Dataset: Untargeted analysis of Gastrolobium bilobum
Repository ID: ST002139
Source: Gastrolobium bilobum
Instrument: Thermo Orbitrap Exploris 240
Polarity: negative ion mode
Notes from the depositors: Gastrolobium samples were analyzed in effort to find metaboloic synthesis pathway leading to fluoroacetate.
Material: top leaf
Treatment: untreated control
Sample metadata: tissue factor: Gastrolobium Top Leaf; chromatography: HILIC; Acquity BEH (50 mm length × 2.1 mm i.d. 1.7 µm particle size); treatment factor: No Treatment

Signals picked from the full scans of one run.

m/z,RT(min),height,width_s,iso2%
187.098,0.15,6.3e4,3,-
171.938,0.15,5.9e4,1,-
367.907,0.15,5.9e4,1,-
58.606,0.15,5.7e4,1,-
65.265,0.15,5.6e4,1,-
85.946,0.15,5.5e4,1,-
118.993,0.16,4.0e5,15,-
117.019,0.16,3.1e5,3,-
553.289,0.16,2.3e5,1,-
218.963,0.16,1.5e5,1,-
223.908,0.16,1.4e5,2,-
619.372,0.16,1.4e5,1,-
98.939,0.16,1.0e5,3,-
461.116,0.16,8.9e4,1,-
313.079,0.16,7.8e4,1,-
257.920,0.16,6.4e4,1,-
487.379,0.16,6.9e5,1,-
250.145,0.16,6.9e5,1,-
129.976,0.16,4.9e5,1,-
489.396,0.16,2.2e5,1,-
545.299,0.16,2.2e5,1,-
339.233,0.16,2.1e5,1,-
273.891,0.16,2.0e5,1,-
189.932,0.16,2.0e5,3,-
171.947,0.16,1.8e5,2,-
602.368,0.16,1.3e5,1,-
115.921,0.16,1.1e5,3,-
599.381,0.16,7.9e4,1,-
241.049,0.16,5.7e4,1,-
194.906,0.16,5.7e5,2,-
191.056,0.16,2.9e5,1,-
220.147,0.16,1.7e5,1,-
195.906,0.16,9.9e4,2,-
523.279,0.16,9.5e4,1,-
88.004,0.16,8.3e4,2,-
630.387,0.16,8.0e4,1,-
144.992,0.16,7.3e4,3,-
133.014,0.16,6.7e4,3,-
521.355,0.16,6.4e4,1,-
547.316,0.16,6.3e4,1,-
